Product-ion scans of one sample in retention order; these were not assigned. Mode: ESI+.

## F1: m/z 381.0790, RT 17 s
STRONG (over 25%): [381.079]
WEAK (up to 25%): [114.065, 116.068, 131.045, 137.046, 138.057, 140.066, 149.071, 156.102, 159.029, 160.033, 177.033, 180.048, 182.081, 185.034, 186.018, 203.042, 233.050, 247.073, 251.052, 252.069, 268.048, 297.139, 326.723, 330.883, 362.130, 363.184, 367.100, 379.053, 379.119]

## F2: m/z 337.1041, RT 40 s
STRONG (over 25%): [337.105]
WEAK (up to 25%): [76.023, 85.045, 90.053, 112.043, 113.032, 113.056, 136.057, 159.071, 161.011, 175.055, 227.067, 244.935, 253.091, 289.997, 311.205, 312.900]

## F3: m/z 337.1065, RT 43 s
STRONG (over 25%): [337.102]
WEAK (up to 25%): [97.028, 112.052, 130.048, 131.002, 141.050, 145.050, 169.068, 178.949, 200.042, 200.067, 221.037, 226.007, 244.947, 244.986, 251.880, 252.972, 262.951, 265.013, 284.008, 308.010, 324.061, 331.826, 335.225]

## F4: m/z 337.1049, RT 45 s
STRONG (over 25%): [337.106]
WEAK (up to 25%): [130.052, 150.059, 151.093, 164.985, 182.038, 191.132, 220.107, 237.025, 244.941, 244.984, 254.083, 257.019, 261.262, 262.088, 273.006, 280.962, 282.008, 292.023, 307.087, 335.189]

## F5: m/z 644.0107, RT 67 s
STRONG (over 25%): [644.009]
WEAK (up to 25%): [186.968, 197.072, 208.968, 238.053, 284.074, 291.072, 338.882, 348.943, 368.928, 375.945, 380.929, 418.989, 430.931, 436.992, 474.521, 477.997, 497.322, 499.062, 505.917, 506.851, 526.759, 551.581, 563.110, 580.905, 618.103]

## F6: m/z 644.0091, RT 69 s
STRONG (over 25%): [644.013]
WEAK (up to 25%): [137.048, 149.003, 154.015, 188.068, 241.031, 246.941, 285.113, 307.075, 308.091, 346.908, 348.068, 363.073, 384.066, 398.858, 428.991, 433.931, 450.758, 455.005, 456.918, 480.963, 482.959, 493.382, 503.558, 515.035, 524.406, 527.532, 531.051, 551.266, 557.507, 562.117, 596.902, 610.076, 632.927, 641.174]

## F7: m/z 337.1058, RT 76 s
STRONG (over 25%): [337.104]
WEAK (up to 25%): [85.028, 116.069, 128.042, 132.004, 149.009, 164.985, 170.014, 174.019, 189.021, 191.023, 192.892, 200.967, 208.000, 210.022, 219.017, 244.948, 259.125, 262.993, 281.065, 298.945]

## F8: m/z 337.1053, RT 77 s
STRONG (over 25%): [337.105]
WEAK (up to 25%): [139.052, 155.033, 160.103, 185.013, 199.008, 219.017, 227.981, 244.956, 263.009, 278.082, 311.192]

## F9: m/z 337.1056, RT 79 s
STRONG (over 25%): [337.106]
WEAK (up to 25%): [136.062, 169.020, 175.972, 182.035, 186.994, 190.949, 191.043, 194.987, 202.004, 205.000, 213.003, 241.023, 263.043, 284.931, 299.949, 314.967, 317.155, 331.229, 335.074]

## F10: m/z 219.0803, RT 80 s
STRONG (over 25%): [172.138, 219.081]
WEAK (up to 25%): [84.042, 84.957, 98.974, 116.067, 124.073, 126.023, 131.003, 136.077, 142.085, 148.992, 149.023, 156.051, 160.009, 161.032, 162.010, 174.135, 184.105, 185.020, 188.044, 190.966, 193.002, 194.947, 195.019, 197.012, 200.105, 202.028, 202.057, 211.016]

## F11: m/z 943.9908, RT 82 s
STRONG (over 25%): [943.996]
WEAK (up to 25%): [115.031, 209.980, 318.924, 549.491, 590.330, 644.006, 674.942, 679.229, 709.404, 716.438, 719.220, 733.644, 739.091, 754.351, 758.232, 782.423, 793.229, 850.530, 853.699, 926.714]

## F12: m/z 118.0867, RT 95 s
STRONG (over 25%): [118.084]
WEAK (up to 25%): [93.009]

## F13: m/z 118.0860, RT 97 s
STRONG (over 25%): [118.086]
WEAK (up to 25%): [84.699]

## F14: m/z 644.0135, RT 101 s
STRONG (over 25%): [644.012]
WEAK (up to 25%): [164.059, 261.025, 298.121, 337.986, 364.038, 364.359, 386.968, 398.896, 404.843, 420.917, 422.941, 436.037, 464.940, 507.087, 522.965, 548.935, 549.956, 552.573, 554.917, 568.696, 573.865, 617.916, 626.695, 633.007]

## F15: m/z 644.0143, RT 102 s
STRONG (over 25%): [644.012]
WEAK (up to 25%): [166.049, 246.043, 252.073, 264.004, 268.011, 296.080, 319.094, 325.988, 346.861, 350.030, 365.404, 380.903, 387.122, 437.793, 459.487, 462.018, 473.113, 474.109, 501.193, 503.992, 504.057, 512.997, 524.603, 526.497, 535.511, 540.977, 568.019, 612.905, 640.229, 641.974]

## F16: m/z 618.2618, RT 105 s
STRONG (over 25%): [85.027, 258.135, 276.145, 277.147, 438.191, 540.003, 558.015, 600.255, 618.260]
WEAK (up to 25%): [97.031, 123.993, 167.947, 198.964, 209.028, 227.920, 230.139, 245.940, 247.936, 274.938, 287.953, 318.026, 325.060, 332.939, 337.117, 389.450, 391.989, 395.981, 414.002, 439.202, 441.975, 456.011, 477.995, 481.140, 501.941, 535.497, 598.405]

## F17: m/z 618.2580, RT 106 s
STRONG (over 25%): [269.934, 276.146, 438.199, 600.251, 618.260]
WEAK (up to 25%): [85.028, 121.999, 136.064, 210.109, 220.078, 230.139, 243.942, 258.141, 264.939, 267.941, 286.856, 287.952, 288.933, 289.940, 301.001, 309.967, 331.953, 333.946, 395.951, 400.970, 403.232, 414.019, 455.991, 475.999, 477.985, 493.298, 525.564, 540.011, 558.044, 601.251, 602.288]

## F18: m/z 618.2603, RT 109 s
STRONG (over 25%): [245.934, 276.148, 351.960, 438.197, 600.257, 602.255, 618.256]
WEAK (up to 25%): [99.043, 132.101, 136.060, 145.049, 148.814, 162.965, 191.929, 210.119, 212.129, 230.141, 266.931, 274.930, 277.145, 289.948, 349.953, 352.929, 413.974, 424.349, 440.209, 475.992, 477.997, 526.496, 536.168, 540.015, 542.273, 558.008, 595.672, 600.148, 601.257]

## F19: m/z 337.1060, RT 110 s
STRONG (over 25%): [337.107]
WEAK (up to 25%): [121.910, 151.004, 152.056, 165.054, 176.040, 180.823, 201.010, 209.038, 244.942, 245.965, 252.078, 272.993, 273.039, 282.065, 283.145, 286.047, 296.974, 308.023, 315.894, 332.995]

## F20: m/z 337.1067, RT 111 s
STRONG (over 25%): [337.106]
WEAK (up to 25%): [136.065, 147.050, 150.048, 155.013, 181.044, 194.990, 198.112, 206.089, 218.873, 244.994, 270.041, 286.127, 299.232, 307.877, 321.245]

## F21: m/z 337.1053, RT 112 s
STRONG (over 25%): [337.105]
WEAK (up to 25%): [169.008, 175.030, 180.969, 189.060, 192.026, 200.075, 230.953, 242.957, 243.017, 244.990, 260.017, 261.040, 262.996, 275.154, 276.997, 279.885, 303.024, 306.910, 310.948, 312.985, 317.175, 326.966, 331.215, 332.222, 334.776]

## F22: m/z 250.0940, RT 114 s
STRONG (over 25%): [136.061, 250.096]
WEAK (up to 25%): [104.052, 131.001, 137.057, 158.032, 192.061, 203.125, 206.068, 206.988, 211.152, 234.068]

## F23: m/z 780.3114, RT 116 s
STRONG (over 25%): [276.143, 780.320]
WEAK (up to 25%): [85.030, 132.100, 136.065, 194.119, 208.061, 212.135, 230.138, 240.126, 248.149, 258.143, 273.908, 276.081, 276.196, 277.155, 278.148, 430.112, 438.199, 439.199, 545.694, 563.993, 582.518, 583.110, 597.208, 600.242, 611.935, 626.035, 661.396, 675.891, 682.025, 694.006, 755.251, 762.315, 763.287, 774.691]

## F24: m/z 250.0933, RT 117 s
STRONG (over 25%): [136.061, 250.092]
WEAK (up to 25%): [104.053, 112.031, 137.064, 174.989, 217.146, 231.048, 232.064, 232.090, 233.738]

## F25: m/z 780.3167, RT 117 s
STRONG (over 25%): [276.146, 780.311]
WEAK (up to 25%): [85.030, 116.040, 132.099, 145.052, 210.114, 211.120, 230.139, 232.122, 235.087, 240.124, 258.080, 258.131, 259.153, 277.145, 278.154, 284.956, 312.011, 379.153, 414.123, 420.180, 438.201, 439.148, 439.202, 459.434, 510.184, 524.888, 559.004, 600.260, 613.612, 664.579, 686.062, 690.586, 744.288, 762.314]

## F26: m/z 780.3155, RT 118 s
STRONG (over 25%): [258.135, 276.145, 438.199, 780.313]
WEAK (up to 25%): [144.066, 144.104, 158.118, 163.057, 166.122, 192.200, 230.140, 240.128, 241.135, 243.090, 272.173, 294.158, 392.190, 438.143, 439.204, 440.200, 499.177, 501.069, 535.932, 554.226, 571.081, 582.252, 595.881, 599.946, 600.257, 614.088, 692.008, 693.988, 716.321, 762.313, 763.291, 777.226]

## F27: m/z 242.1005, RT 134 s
STRONG (over 25%): [242.099]
WEAK (up to 25%): [121.083, 153.035, 159.966, 175.041, 196.061, 211.119, 232.994]

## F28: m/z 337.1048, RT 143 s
STRONG (over 25%): [337.107]
WEAK (up to 25%): [122.024, 130.053, 131.004, 131.049, 138.056, 140.071, 178.940, 197.129, 210.895, 214.934, 215.013, 221.031, 241.001, 244.949, 264.957, 280.001, 280.999, 285.062, 289.028]

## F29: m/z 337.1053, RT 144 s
STRONG (over 25%): [337.103]
WEAK (up to 25%): [129.055, 132.011, 135.117, 140.014, 142.027, 151.008, 167.022, 169.021, 170.914, 197.057, 203.000, 208.018, 208.988, 228.915, 245.060, 256.991, 262.999, 275.030, 279.066, 283.020, 292.988, 301.736, 333.981, 335.080, 335.162]

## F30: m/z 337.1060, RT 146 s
STRONG (over 25%): [337.104]
WEAK (up to 25%): [114.956, 120.082, 120.913, 130.049, 149.011, 162.991, 189.049, 191.019, 218.073, 223.050, 238.954, 243.046, 258.032, 263.991, 270.766, 271.173, 272.050, 278.824, 293.935, 297.341, 327.078, 330.075, 334.120, 335.093]

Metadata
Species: Mus musculus
Instrument: Bruker impact HD (Q-TOF)
Preparation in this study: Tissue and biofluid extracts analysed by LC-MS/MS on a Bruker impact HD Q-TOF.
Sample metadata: material: fetal liver; time: embryonic day 17.5; treatment: saline (vehicle control)
Title: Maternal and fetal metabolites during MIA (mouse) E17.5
